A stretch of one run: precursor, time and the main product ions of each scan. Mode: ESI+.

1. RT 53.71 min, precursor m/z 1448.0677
(690.8013 405)
(714.8163 170)
(715.8060 154)
(716.8401 998)
(732.8293 731)
(733.8167 105)
(734.9022 109)
(758.8702 999)
(1389.3910 92)
(1418.7411 197)

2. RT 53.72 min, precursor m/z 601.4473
(428.6559 477)
(475.5668 316)
(543.8143 142)
(544.8085 124)
(545.6839 215)
(564.9102 117)
(565.9059 108)
(582.8176 997)
(583.7601 999)
(584.6279 107)

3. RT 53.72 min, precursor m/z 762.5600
(124.9998 24)
(184.0729 999)
(185.0765 208)
(186.0772 201)
(187.0808 45)
(188.0815 14)

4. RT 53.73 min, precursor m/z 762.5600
(184.1723 639)
(185.2357 212)
(186.1451 125)
(187.1334 48)
(524.6714 16)
(577.1402 46)
(577.7589 999)
(578.6533 21)
(621.8944 25)
(744.9283 39)

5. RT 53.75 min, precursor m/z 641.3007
(266.7401 36)
(268.2943 19)
(340.1851 158)
(341.1999 20)
(584.9155 13)
(585.6940 69)
(621.7324 16)
(623.1441 185)
(624.3821 999)
(625.1026 30)

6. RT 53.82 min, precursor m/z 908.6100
(566.8241 64)
(581.7977 52)
(584.7693 999)
(596.2375 51)
(714.8401 54)
(722.8215 586)
(723.7797 64)
(746.8517 176)
(768.9893 63)
(890.9182 159)

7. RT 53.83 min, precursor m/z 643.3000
(340.2050 67)
(341.2498 52)
(342.1423 117)
(585.8083 23)
(586.6223 13)
(587.5250 14)
(624.3108 12)
(624.9135 100)
(626.3286 999)
(627.0470 18)

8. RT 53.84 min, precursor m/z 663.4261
(184.0721 60)
(307.2623 164)
(308.2654 89)
(309.2792 64)
(439.2031 98)
(495.2655 829)
(522.5235 999)
(550.3138 83)
(551.3283 739)
(607.3903 355)

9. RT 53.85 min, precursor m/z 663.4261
(308.3708 33)
(522.7111 507)
(533.7504 25)
(551.5799 111)
(605.7899 32)
(606.6705 231)
(607.6173 999)
(608.6586 38)
(644.7601 51)
(645.7924 66)

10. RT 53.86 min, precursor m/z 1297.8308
(538.7201 26)
(539.7362 43)
(540.7888 27)
(758.8351 999)
(759.8934 317)
(760.9072 153)
(771.9531 30)
(1053.1107 22)
(1092.7346 32)
(1207.1591 27)

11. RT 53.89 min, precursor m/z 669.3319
(544.8353 110)
(552.8672 175)
(571.7581 198)
(610.8026 112)
(611.6920 214)
(612.7271 280)
(613.6670 999)
(650.8481 589)
(651.8593 950)
(652.6309 305)

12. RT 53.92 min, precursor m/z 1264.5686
(408.6712 617)
(645.9760 552)
(690.9038 999)
(758.8182 633)
(769.3203 469)
(899.8792 498)
(1031.1515 509)
(1041.2184 484)
(1206.9641 559)
(1247.3403 855)

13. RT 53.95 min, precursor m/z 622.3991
(510.6554 52)
(562.8304 40)
(564.7396 87)
(565.5991 137)
(566.5319 999)
(576.9993 38)
(577.9177 80)
(603.8421 45)
(604.8220 721)
(605.7180 157)

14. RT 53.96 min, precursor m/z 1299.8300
(539.9260 21)
(540.8796 38)
(541.9030 48)
(732.8645 116)
(758.1194 46)
(758.8440 973)
(759.8226 999)
(760.8425 371)
(1107.0186 21)
(1283.4690 21)

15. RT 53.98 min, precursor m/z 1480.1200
(720.8285 717)
(721.8376 804)
(722.7972 147)
(734.8536 105)
(735.8387 115)
(758.8456 806)
(759.8465 999)
(760.8396 202)
(772.8217 112)
(773.8674 138)

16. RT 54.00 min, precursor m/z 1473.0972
(714.8058 563)
(715.7311 683)
(716.7906 591)
(729.8383 80)
(730.7777 78)
(758.7950 999)
(759.7932 856)
(760.8085 172)
(772.8012 147)
(773.7883 110)

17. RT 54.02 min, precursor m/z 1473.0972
(714.7393 889)
(715.7560 390)
(728.8149 127)
(758.7774 999)
(759.7629 410)
(772.7814 152)
(773.8140 75)
(941.8881 54)
(1413.4033 63)
(1414.4493 48)

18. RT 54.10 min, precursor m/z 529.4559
(142.8117 74)
(164.0340 77)
(246.1290 221)
(257.8643 252)
(378.7847 133)
(412.7137 999)
(473.5403 898)
(493.7574 165)
(511.7776 735)
(512.4406 79)

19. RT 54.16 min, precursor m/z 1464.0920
(704.7572 47)
(705.8677 112)
(706.8178 241)
(732.7783 999)
(746.7964 145)
(758.8024 344)
(759.8728 87)
(915.8862 49)
(941.8311 117)
(942.8503 56)

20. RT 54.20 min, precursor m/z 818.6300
(184.0947 999)
(184.8578 33)
(605.7456 31)
(606.7445 50)
(631.8517 54)
(632.7293 41)
(633.7837 298)
(759.6942 31)
(760.7938 115)
(800.8530 174)

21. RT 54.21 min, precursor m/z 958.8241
(438.5136 270)
(581.6823 262)
(606.0326 149)
(757.0103 300)
(757.8177 999)
(758.5966 194)
(785.9626 147)
(845.9589 135)
(940.7083 314)
(941.3677 210)

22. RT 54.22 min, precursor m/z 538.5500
(282.2715 36)
(283.2243 36)
(505.2990 108)
(519.9079 71)
(520.9399 944)
(521.6814 999)
(522.3381 78)

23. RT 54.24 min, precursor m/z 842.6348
(184.0786 110)
(655.7910 117)
(656.8093 162)
(657.7654 999)
(658.6694 22)
(730.8058 24)
(744.9102 22)
(784.8232 96)
(824.9673 134)
(825.8796 27)

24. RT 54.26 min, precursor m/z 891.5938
(607.6484 17)
(631.8038 172)
(697.8308 13)
(758.9529 134)
(759.8591 289)
(760.8102 999)
(761.6814 27)
(832.9586 21)
(833.8629 12)
(873.8759 39)

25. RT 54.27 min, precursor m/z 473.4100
(132.1749 148)
(135.0677 269)
(135.9848 127)
(137.0464 141)
(177.2192 42)
(247.2488 166)
(361.3806 999)
(417.3913 540)
(455.5323 277)
(456.4008 111)

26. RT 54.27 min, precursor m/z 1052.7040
(106.9132 46)
(186.8297 49)
(245.1317 48)
(269.2473 999)
(281.2474 167)
(297.2776 220)
(309.2785 939)
(450.2623 48)
(605.5413 47)
(979.0660 45)

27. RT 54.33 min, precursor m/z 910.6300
(583.7613 47)
(605.9585 53)
(716.7886 121)
(724.7374 999)
(725.7347 123)
(740.8152 65)
(798.0226 32)
(798.9043 35)
(853.0486 32)
(893.1370 78)

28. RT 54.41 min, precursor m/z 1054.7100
(531.8291 47)
(532.6356 51)
(545.6365 48)
(548.7650 94)
(549.8604 139)
(550.8306 101)
(712.8063 63)
(874.9692 99)
(892.0483 70)
(1037.0009 999)

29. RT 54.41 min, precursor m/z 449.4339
(123.1666 245)
(137.1765 197)
(165.2166 290)
(169.1912 316)
(193.2381 241)
(197.2193 347)
(239.3033 720)
(267.3204 999)
(291.3567 276)
(393.4781 872)

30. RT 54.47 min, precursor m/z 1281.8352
(524.9401 252)
(741.9088 215)
(758.8340 999)
(784.9713 179)
(844.7070 139)
(986.5431 463)
(1051.2950 180)
(1084.1235 302)
(1167.6033 143)
(1264.3539 514)

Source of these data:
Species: Homo sapiens
Acquired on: LTQ Orbitrap Velos
This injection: material: primary human airway epithelial cells; method: lipidomics LC-MS/MS positive mode, HSS T3 column, LTQ Orbitrap Velos; treatment: icMERS-CoV infection; time: 36 h
Study: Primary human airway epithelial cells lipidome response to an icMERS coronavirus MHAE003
